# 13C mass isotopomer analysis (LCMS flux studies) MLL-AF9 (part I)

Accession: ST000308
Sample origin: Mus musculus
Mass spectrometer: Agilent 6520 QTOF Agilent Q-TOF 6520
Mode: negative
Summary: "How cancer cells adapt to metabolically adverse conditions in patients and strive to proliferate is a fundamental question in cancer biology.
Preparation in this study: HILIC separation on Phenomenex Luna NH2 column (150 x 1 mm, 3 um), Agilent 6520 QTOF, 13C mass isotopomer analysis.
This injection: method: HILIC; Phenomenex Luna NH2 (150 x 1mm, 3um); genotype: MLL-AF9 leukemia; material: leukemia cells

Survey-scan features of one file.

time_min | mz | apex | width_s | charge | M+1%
19.73 | 358.154 | 1.6e3 | 37 | - | -
19.73 | 317.095 | 1.5e3 | 56 | - | -
19.79 | 115.076 | 1.5e3 | 177 | - | -
19.81 | 174.953 | 2.1e3 | 39 | - | -
19.86 | 422.106 | 1.4e3 | 50 | - | -
19.86 | 517.264 | 1.2e3 | 9 | - | -
19.89 | 331.102 | 2.4e3 | 96 | - | -
19.91 | 347.091 | 1.3e3 | 9 | - | -
19.94 | 275.934 | 1.7e3 | 79 | - | -
19.96 | 304.063 | 1.4e3 | 11 | - | -
19.96 | 1012.437 | 1.2e3 | 5 | - | -
19.98 | 1006.284 | 1.6e3 | 23 | - | -
20.01 | 329.094 | 1.7e3 | 11 | - | -
20.04 | 347.093 | 1.4e3 | 28 | - | -
20.06 | 192.957 | 1.3e3 | 48 | - | -
20.06 | 1005.946 | 1.2e3 | 23 | - | -
20.08 | 173.955 | 1.8e3 | 38 | - | -
20.09 | 503.272 | 2.5e3 | 312 | - | -
20.13 | 330.080 | 1.3e3 | 29 | - | -
20.14 | 499.279 | 1.4e3 | 74 | - | -
20.14 | 505.271 | 1.3e3 | 73 | - | -
20.16 | 347.089 | 1.5e3 | 73 | - | -
20.16 | 1006.113 | 1.3e3 | 14 | - | -
20.16 | 527.276 | 1.2e3 | 83 | - | -
20.18 | 444.238 | 1.7e3 | 49 | - | -
20.18 | 234.922 | 1.5e3 | 21 | - | -
20.21 | 162.840 | 1.8e3 | 11 | - | -
20.24 | 434.891 | 1.4e3 | 75 | - | -
20.24 | 389.122 | 1.4e3 | 79 | - | -
20.26 | 173.957 | 1.8e3 | 28 | - | -
20.28 | 956.974 | 1.3e3 | 115 | - | -
20.31 | 234.925 | 1.3e3 | 9 | - | -
20.33 | 261.056 | 1.7e3 | 35 | - | -
20.33 | 304.061 | 1.3e3 | 31 | - | -
20.34 | 444.238 | 1.8e3 | 68 | - | -
20.34 | 288.066 | 1.5e3 | 51 | - | -
20.38 | 690.168 | 1.2e3 | 55 | - | -
20.39 | 388.128 | 2.2e3 | 7 | - | -
20.39 | 440.871 | 2.1e3 | 70 | - | -
20.46 | 517.272 | 1.2e3 | 15 | - | -
20.51 | 141.015 | 1.6e3 | 26 | - | -
20.53 | 271.157 | 1.7e3 | 85 | - | -
20.53 | 233.924 | 1.4e3 | 65 | - | -
20.56 | 248.044 | 1.2e3 | 79 | - | -
20.59 | 283.260 | 1.8e3 | 14 | - | -
20.61 | 358.151 | 1.6e3 | 7 | - | -
20.63 | 255.231 | 2.2e3 | 154 | - | -
20.64 | 311.911 | 2.3e3 | 66 | - | -
20.64 | 330.084 | 1.3e3 | 13 | - | -
20.68 | 390.129 | 1.4e3 | 37 | - | -
20.68 | 192.957 | 1.3e3 | 26 | - | -
20.74 | 488.268 | 1.3e3 | 50 | - | -
20.74 | 261.057 | 1.3e3 | 10 | - | -
20.81 | 329.092 | 1.8e3 | 112 | - | -
20.81 | 358.156 | 1.3e3 | 85 | - | -
20.81 | 261.055 | 1.2e3 | 21 | - | -
20.86 | 275.935 | 1.9e3 | 65 | - | -
20.86 | 207.070 | 1.7e3 | 11 | - | -
20.88 | 249.036 | 2.7e3 | 123 | - | -
20.88 | 330.081 | 1.3e3 | 46 | - | -
20.89 | 271.159 | 1.2e3 | 10 | - | -
20.94 | 192.957 | 1.2e3 | 7 | - | -
20.98 | 333.915 | 1.2e3 | 70 | - | -
21.01 | 217.003 | 3.2e3 | 60 | - | -
21.01 | 233.924 | 1.5e3 | 22 | - | -
21.03 | 325.032 | 1.6e3 | 7 | 1 | 28
21.04 | 283.263 | 1.8e3 | 203 | - | -
21.09 | 338.897 | 1.3e3 | 23 | - | -
21.11 | 423.094 | 1.5e3 | 85 | - | -
21.13 | 261.053 | 1.4e3 | 5 | - | -
21.14 | 276.931 | 5.7e3 | 138 | - | -
21.14 | 307.077 | 1.7e3 | 20 | - | -
21.16 | 255.233 | 2.2e3 | 33 | - | -
21.16 | 635.248 | 1.9e3 | 138 | - | -
21.16 | 997.015 | 1.5e3 | 6 | - | -
21.16 | 195.031 | 1.4e3 | 84 | - | -
21.19 | 617.239 | 1.9e3 | 140 | - | -
21.24 | 195.034 | 1.2e3 | 7 | - | -
21.28 | 141.016 | 1.3e3 | 44 | - | -
21.29 | 261.053 | 1.3e3 | 9 | - | -
21.36 | 174.956 | 2.2e3 | 36 | - | -
21.36 | 283.265 | 1.7e3 | 14 | - | -
21.38 | 331.098 | 1.6e3 | 9 | - | -
21.38 | 515.278 | 1.4e3 | 32 | - | -
21.46 | 335.903 | 1.5e3 | 7 | - | -
21.49 | 155.946 | 1.3e3 | 130 | - | -
21.54 | 207.068 | 1.9e3 | 50 | - | -
21.56 | 335.901 | 1.7e3 | 80 | - | -
21.58 | 263.002 | 1.3e3 | 13 | - | -
21.64 | 160.841 | 2.6e3 | 231 | - | -
21.64 | 338.897 | 1.4e3 | 23 | - | -
21.66 | 141.016 | 1.4e3 | 17 | - | -
21.68 | 345.091 | 2.2e3 | 20 | - | -
21.68 | 331.095 | 1.3e3 | 5 | - | -
21.69 | 247.041 | 5.1e3 | 144 | 1 | 16
21.69 | 472.248 | 1.5e3 | 57 | - | -
21.69 | 278.927 | 1.3e3 | 12 | - | -
21.71 | 277.931 | 1.6e3 | 81 | - | -
21.71 | 330.080 | 1.2e3 | 57 | - | -
21.76 | 672.221 | 1.7e3 | 233 | - | -
21.83 | 331.099 | 1.5e3 | 63 | - | -
21.83 | 261.919 | 1.2e3 | 9 | - | -
21.84 | 515.286 | 1.4e3 | 23 | - | -
21.86 | 207.068 | 1.7e3 | 34 | - | -
21.88 | 286.910 | 1.7e3 | 39 | - | -
21.89 | 318.887 | 1.9e3 | 69 | - | -
21.89 | 195.810 | 1.5e3 | 49 | - | -
21.93 | 275.933 | 1.9e3 | 27 | - | -
21.98 | 286.913 | 1.8e3 | 17 | - | -
21.99 | 441.871 | 1.3e3 | 21 | - | -
21.99 | 278.930 | 1.2e3 | 29 | - | -
22.08 | 198.954 | 3.0e3 | 343 | - | -
22.08 | 283.263 | 1.6e3 | 82 | - | -
22.13 | 483.881 | 1.3e3 | 125 | - | -
22.16 | 275.935 | 2.2e3 | 100 | - | -
22.21 | 329.094 | 1.3e3 | 37 | - | -
22.23 | 333.915 | 1.4e3 | 69 | - | -
22.26 | 331.918 | 4.0e3 | 230 | - | -
22.28 | 195.811 | 1.4e3 | 165 | - | -
22.29 | 313.908 | 3.5e3 | 115 | - | -
22.33 | 207.069 | 2.1e3 | 25 | - | -
22.33 | 382.903 | 1.3e3 | 105 | - | -
22.33 | 288.911 | 1.2e3 | 15 | - | -
22.34 | 434.892 | 2.3e3 | 165 | - | -
22.34 | 277.931 | 1.6e3 | 68 | - | -
22.39 | 379.908 | 3.1e3 | 268 | - | -
22.43 | 217.003 | 3.4e3 | 260 | - | -
22.44 | 484.879 | 1.6e3 | 186 | - | -
22.46 | 381.905 | 1.7e3 | 163 | - | -
22.48 | 362.894 | 1.7e3 | 200 | - | -
22.51 | 263.005 | 1.2e3 | 41 | - | -
22.63 | 255.232 | 2.1e3 | 187 | 1 | 20
22.68 | 197.808 | 1.4e3 | 21 | - | -
22.69 | 173.957 | 2.7e3 | 126 | - | -
22.71 | 329.922 | 4.0e3 | 402 | - | -
22.74 | 286.910 | 2.2e3 | 52 | - | -
22.74 | 248.973 | 2.2e3 | 87 | - | -
22.76 | 315.907 | 1.2e3 | 19 | - | -
22.81 | 234.922 | 2.6e3 | 89 | - | -
22.83 | 214.913 | 3.2e3 | 250 | - | -
22.83 | 333.916 | 1.4e3 | 47 | - | -
22.84 | 263.006 | 1.3e3 | 25 | - | -
22.86 | 292.890 | 1.6e3 | 34 | 1 | 23
22.88 | 635.249 | 1.6e3 | 168 | - | -
22.91 | 141.016 | 1.5e3 | 28 | - | -
22.93 | 196.903 | 2.4e3 | 109 | - | -
22.93 | 318.886 | 1.6e3 | 15 | - | -
22.93 | 195.032 | 1.2e3 | 115 | - | -
22.94 | 283.262 | 1.5e3 | 29 | - | -
22.98 | 173.955 | 2.5e3 | 5 | - | -
23.04 | 331.918 | 4.6e3 | 202 | - | -
23.04 | 249.038 | 1.8e3 | 41 | - | -
23.11 | 439.875 | 2.3e3 | 250 | - | -
23.18 | 311.911 | 3.5e3 | 338 | - | -
23.18 | 318.888 | 1.9e3 | 194 | - | -
23.21 | 263.004 | 1.6e3 | 19 | - | -
23.23 | 440.872 | 4.5e3 | 307 | 1 | 37
23.24 | 329.092 | 1.3e3 | 81 | - | -
23.24 | 156.947 | 1.2e3 | 9 | - | -
23.31 | 277.932 | 1.4e3 | 14 | - | -
23.31 | 283.262 | 1.3e3 | 8 | - | -
23.34 | 381.905 | 1.7e3 | 136 | - | -
23.36 | 277.931 | 1.4e3 | 53 | - | -
23.41 | 672.220 | 1.3e3 | 135 | - | -
23.43 | 278.930 | 1.3e3 | 109 | - | -
23.53 | 275.934 | 1.6e3 | 8 | - | -
23.53 | 288.911 | 1.4e3 | 83 | - | -
23.54 | 207.069 | 2.0e3 | 68 | - | -
23.54 | 434.892 | 2.0e3 | 88 | - | -
23.54 | 263.007 | 1.2e3 | 13 | - | -
23.88 | 195.033 | 1.3e3 | 8 | - | -
23.89 | 362.894 | 1.4e3 | 66 | - | -
23.93 | 174.955 | 3.2e3 | 315 | - | -
23.93 | 263.004 | 1.4e3 | 28 | - | -
23.98 | 442.869 | 1.3e3 | 73 | - | -
24.01 | 275.935 | 1.8e3 | 89 | - | -
24.04 | 156.945 | 1.7e3 | 122 | - | -
24.11 | 196.903 | 2.1e3 | 187 | - | -
24.11 | 292.893 | 1.7e3 | 7 | - | -
24.13 | 805.985 | 5.2e3 | 4 | - | -
24.24 | 956.974 | 1.5e3 | 123 | - | -
24.29 | 283.264 | 1.7e3 | 107 | - | -
24.33 | 277.930 | 1.3e3 | 6 | - | -
24.46 | 233.924 | 2.4e3 | 176 | - | -
24.48 | 617.238 | 1.2e3 | 63 | - | -
24.49 | 277.932 | 1.4e3 | 127 | - | -
24.54 | 263.005 | 1.5e3 | 40 | - | -
24.59 | 338.894 | 1.8e3 | 7 | - | -
24.61 | 255.233 | 2.1e3 | 49 | 1 | 19
24.81 | 338.896 | 2.4e3 | 265 | - | -
24.88 | 337.898 | 3.0e3 | 284 | - | -
25.08 | 981.020 | 2.8e3 | 419 | 1 | 23
25.11 | 233.924 | 3.0e3 | 41 | - | -
25.13 | 288.910 | 1.5e3 | 62 | - | -
25.26 | 209.934 | 1.4e3 | 62 | - | -
25.31 | 263.007 | 1.8e3 | 35 | - | -
25.46 | 249.035 | 1.2e3 | 8 | - | -
25.49 | 214.914 | 2.6e3 | 74 | - | -
25.58 | 288.912 | 1.5e3 | 27 | - | -
25.61 | 255.233 | 2.3e3 | 65 | - | -
25.63 | 396.864 | 2.1e3 | 262 | - | -
25.73 | 275.932 | 1.4e3 | 19 | - | -
25.78 | 249.038 | 1.6e3 | 44 | - | -
25.79 | 144.869 | 2.4e3 | 44 | - | -
25.81 | 379.908 | 2.2e3 | 77 | - | -
25.83 | 439.876 | 1.8e3 | 42 | - | -
25.83 | 283.262 | 1.2e3 | 8 | - | -
25.84 | 441.871 | 1.5e3 | 46 | - | -
25.86 | 263.005 | 1.7e3 | 45 | - | -
25.91 | 275.935 | 1.8e3 | 58 | - | -
25.99 | 288.909 | 1.7e3 | 51 | - | -
26.06 | 333.915 | 1.3e3 | 23 | - | -
26.13 | 335.902 | 3.0e3 | 283 | - | -
26.14 | 198.954 | 2.5e3 | 48 | - | -
26.18 | 214.914 | 2.6e3 | 29 | - | -
26.18 | 283.265 | 1.4e3 | 37 | - | -
26.19 | 234.923 | 3.1e3 | 196 | - | -
26.19 | 263.008 | 2.0e3 | 9 | - | -
26.21 | 275.936 | 1.6e3 | 7 | - | -
26.24 | 331.098 | 1.4e3 | 60 | - | -
26.24 | 423.095 | 1.4e3 | 44 | - | -
26.26 | 233.925 | 3.1e3 | 49 | - | -
26.28 | 286.912 | 3.4e3 | 214 | - | -
26.28 | 422.109 | 1.2e3 | 45 | - | -
26.29 | 503.276 | 1.5e3 | 50 | - | -
26.29 | 329.092 | 1.4e3 | 117 | - | -
26.29 | 486.249 | 1.4e3 | 16 | - | -
26.31 | 173.957 | 3.7e3 | 224 | - | -
26.31 | 310.901 | 1.7e3 | 33 | - | -
26.31 | 274.879 | 1.4e3 | 26 | - | -
26.31 | 527.280 | 1.3e3 | 5 | - | -
26.34 | 155.947 | 2.1e3 | 150 | - | -
26.36 | 331.103 | 1.3e3 | 11 | - | -
26.38 | 249.037 | 2.0e3 | 16 | - | -
26.38 | 456.121 | 1.4e3 | 7 | - | -
26.38 | 488.260 | 1.4e3 | 8 | - | -
26.38 | 607.237 | 1.4e3 | 9 | - | -
26.38 | 543.281 | 1.3e3 | 7 | - | -
26.38 | 437.107 | 1.2e3 | 8 | - | -
26.39 | 174.955 | 3.5e3 | 63 | - | -
26.39 | 233.923 | 2.8e3 | 14 | - | -
26.41 | 160.842 | 2.9e3 | 101 | - | -
26.41 | 162.837 | 2.5e3 | 27 | - | -
26.41 | 489.264 | 1.9e3 | 5 | - | -
26.41 | 543.275 | 1.8e3 | 17 | - | -
26.43 | 639.286 | 1.4e3 | 12 | - | -
26.43 | 528.269 | 1.3e3 | 9 | - | -
26.44 | 292.891 | 4.5e3 | 30 | - | -
26.44 | 550.205 | 1.3e3 | 10 | - | -
26.46 | 680.318 | 2.8e3 | 14 | - | -
26.46 | 678.313 | 2.4e3 | 13 | - | -
26.46 | 681.336 | 1.9e3 | 33 | - | -
26.46 | 156.945 | 1.7e3 | 145 | - | -
26.46 | 219.844 | 1.6e3 | 32 | - | -
26.46 | 514.274 | 1.5e3 | 11 | - | -
26.46 | 647.336 | 1.4e3 | 14 | - | -
26.48 | 703.335 | 2.4e3 | 6 | - | -
26.48 | 721.341 | 1.9e3 | 18 | 1 | 68
26.48 | 682.318 | 1.9e3 | 6 | - | -
26.48 | 621.282 | 1.7e3 | 14 | - | -
26.48 | 719.345 | 1.5e3 | 9 | - | -
26.48 | 650.303 | 1.4e3 | 29 | - | -
26.49 | 707.354 | 3.0e3 | 22 | - | -
26.49 | 723.350 | 2.2e3 | 8 | - | -
26.49 | 769.365 | 1.7e3 | 27 | 1 | 73
26.49 | 676.331 | 1.6e3 | 28 | - | -
26.49 | 530.287 | 1.5e3 | 8 | - | -
26.49 | 719.353 | 1.5e3 | 19 | - | -
26.49 | 345.090 | 1.3e3 | 46 | - | -
26.51 | 268.155 | 2.7e3 | 7 | - | -
26.51 | 648.302 | 1.7e3 | 23 | - | -
26.51 | 710.341 | 1.6e3 | 24 | - | -
26.51 | 694.322 | 1.6e3 | 12 | - | -
26.51 | 724.343 | 1.6e3 | 17 | - | -
26.51 | 812.396 | 1.4e3 | 14 | - | -
26.51 | 683.326 | 1.4e3 | 14 | - | -
26.51 | 874.397 | 1.4e3 | 12 | - | -
26.51 | 876.389 | 1.4e3 | 9 | 1 | 73
26.51 | 1006.120 | 1.4e3 | 9 | - | -
26.53 | 739.355 | 2.1e3 | 23 | - | -
26.53 | 738.351 | 2.1e3 | 12 | - | -
26.53 | 692.338 | 1.9e3 | 15 | - | -
26.53 | 634.264 | 1.9e3 | 13 | - | -
26.53 | 695.332 | 1.7e3 | 29 | - | -
26.53 | 736.356 | 1.7e3 | 12 | - | -
26.53 | 741.347 | 1.6e3 | 11 | - | -
26.53 | 708.341 | 1.6e3 | 8 | - | -
26.53 | 696.324 | 1.5e3 | 23 | - | -
26.53 | 740.347 | 1.4e3 | 12 | - | -
26.53 | 1006.279 | 1.3e3 | 7 | - | -
26.54 | 705.344 | 3.1e3 | 17 | 1 | 57
26.54 | 693.339 | 2.5e3 | 30 | - | -
26.54 | 709.351 | 2.2e3 | 35 | - | -
26.54 | 737.354 | 1.9e3 | 18 | - | -
26.54 | 725.350 | 1.9e3 | 26 | - | -
26.54 | 713.338 | 1.8e3 | 26 | - | -
26.54 | 694.331 | 1.6e3 | 10 | - | -
26.54 | 712.332 | 1.4e3 | 20 | - | -
26.54 | 474.227 | 1.4e3 | 24 | - | -
26.54 | 577.260 | 1.3e3 | 21 | - | -
26.54 | 548.128 | 1.3e3 | 5 | - | -
26.56 | 527.276 | 2.4e3 | 60 | - | -
26.56 | 855.424 | 2.2e3 | 18 | - | -
26.56 | 677.336 | 2.0e3 | 41 | - | -
26.56 | 690.348 | 1.9e3 | 27 | - | -
26.56 | 838.415 | 1.6e3 | 9 | - | -
26.56 | 857.419 | 1.5e3 | 32 | - | -
26.56 | 781.382 | 1.5e3 | 22 | - | -
26.56 | 840.403 | 1.3e3 | 7 | 1 | 83
26.56 | 856.412 | 1.3e3 | 18 | - | -
26.56 | 795.384 | 1.3e3 | 17 | - | -
26.56 | 751.358 | 1.2e3 | 14 | - | -
26.58 | 293.175 | 5.3e3 | 7 | - | -
26.58 | 197.807 | 3.0e3 | 67 | - | -
26.58 | 662.321 | 2.6e3 | 15 | - | -
26.58 | 195.809 | 2.2e3 | 56 | - | -
26.58 | 679.345 | 2.0e3 | 14 | - | -
26.58 | 329.147 | 1.6e3 | 7 | - | -
26.58 | 635.346 | 1.6e3 | 9 | - | -
26.58 | 666.321 | 1.5e3 | 42 | - | -
26.58 | 871.426 | 1.3e3 | 25 | - | -
26.59 | 711.338 | 1.7e3 | 28 | - | -
26.59 | 767.371 | 1.4e3 | 14 | - | -
26.59 | 545.282 | 1.4e3 | 25 | - | -
26.61 | 661.369 | 3.0e3 | 46 | - | -
26.61 | 691.344 | 2.7e3 | 38 | - | -
26.61 | 837.423 | 2.6e3 | 21 | - | -
26.61 | 839.413 | 1.9e3 | 19 | 1 | 60
26.61 | 811.410 | 1.6e3 | 45 | - | -
26.61 | 199.803 | 1.6e3 | 60 | - | -
26.61 | 947.441 | 1.6e3 | 22 | 1 | 64
26.61 | 682.319 | 1.4e3 | 5 | - | -
26.61 | 119.031 | 1.4e3 | 9 | - | -
26.61 | 446.228 | 1.3e3 | 20 | - | -
26.61 | 757.366 | 1.2e3 | 28 | - | -
26.63 | 697.344 | 2.9e3 | 42 | - | -
26.63 | 755.371 | 2.7e3 | 35 | - | -
26.63 | 698.339 | 1.5e3 | 9 | - | -
26.63 | 646.309 | 1.4e3 | 28 | - | -
26.63 | 768.367 | 1.4e3 | 24 | - | -
26.64 | 689.349 | 2.9e3 | 37 | - | -
26.64 | 753.375 | 2.7e3 | 37 | - | -
26.64 | 664.330 | 2.3e3 | 39 | - | -
26.64 | 504.272 | 1.4e3 | 38 | - | -
26.64 | 965.437 | 1.3e3 | 8 | - | -
26.66 | 875.403 | 1.7e3 | 34 | - | -
26.66 | 754.369 | 1.7e3 | 14 | - | -
26.66 | 838.426 | 1.6e3 | 18 | - | -
26.66 | 789.358 | 1.3e3 | 37 | 1 | 60
26.66 | 783.379 | 1.3e3 | 17 | - | -
26.68 | 470.254 | 5.0e3 | 99 | - | -
26.68 | 500.656 | 3.7e3 | 8 | 2 | 54
26.68 | 699.345 | 2.2e3 | 43 | - | -
26.68 | 488.265 | 2.0e3 | 20 | - | -
26.68 | 531.284 | 2.0e3 | 33 | - | -
26.68 | 505.268 | 1.9e3 | 33 | - | -
26.68 | 330.972 | 1.6e3 | 7 | - | -
26.68 | 543.290 | 1.4e3 | 10 | - | -
26.69 | 315.251 | 3.5e3 | 6 | - | -
26.69 | 1002.325 | 2.9e3 | 6 | 1 | 57
26.69 | 351.229 | 2.0e3 | 7 | - | -
26.71 | 931.427 | 1.9e3 | 24 | 1 | 72
26.71 | 675.338 | 1.8e3 | 43 | - | -
26.71 | 873.406 | 1.8e3 | 21 | 1 | 66
26.71 | 477.261 | 1.3e3 | 42 | - | -
26.71 | 805.351 | 1.3e3 | 31 | - | -
26.71 | 965.426 | 1.2e3 | 19 | 1 | 75
26.73 | 273.153 | 4.2e3 | 8 | - | -
26.73 | 929.431 | 2.3e3 | 19 | - | -
26.73 | 525.664 | 1.5e3 | 5 | - | -
26.73 | 121.035 | 1.5e3 | 11 | - | -
26.73 | 199.168 | 1.3e3 | 21 | - | -
26.74 | 380.975 | 2.1e3 | 6 | - | -
26.74 | 665.331 | 2.0e3 | 11 | - | -
26.74 | 513.665 | 1.5e3 | 5 | - | -
26.74 | 791.355 | 1.4e3 | 41 | - | -
26.74 | 444.971 | 1.4e3 | 5 | - | -
26.76 | 530.296 | 1.5e3 | 24 | - | -
26.76 | 445.231 | 1.3e3 | 11 | - | -
26.76 | 847.390 | 1.3e3 | 34 | - | -
26.78 | 501.664 | 5.0e3 | 8 | 2 | 55
26.78 | 1004.339 | 4.7e3 | 7 | 1 | 42
26.78 | 489.274 | 3.3e3 | 49 | - | -
26.78 | 727.354 | 2.1e3 | 42 | - | -
26.78 | 903.421 | 1.2e3 | 44 | - | -
26.78 | 705.346 | 1.2e3 | 16 | - | -
26.79 | 503.272 | 4.3e3 | 59 | - | -
26.79 | 529.286 | 3.2e3 | 60 | - | -
26.79 | 809.429 | 1.3e3 | 25 | - | -
26.79 | 845.405 | 1.3e3 | 29 | - | -
26.81 | 499.277 | 2.2e3 | 20 | - | -
26.81 | 430.979 | 2.2e3 | 4 | - | -
26.81 | 516.279 | 1.7e3 | 24 | - | -
26.81 | 474.235 | 1.7e3 | 23 | - | -
26.83 | 679.335 | 1.6e3 | 31 | - | -
26.83 | 349.076 | 1.6e3 | 17 | - | -
26.83 | 698.348 | 1.3e3 | 35 | - | -
26.84 | 455.132 | 3.6e3 | 9 | 1 | 42
26.84 | 363.053 | 2.0e3 | 10 | - | -
26.84 | 359.119 | 1.6e3 | 6 | - | -
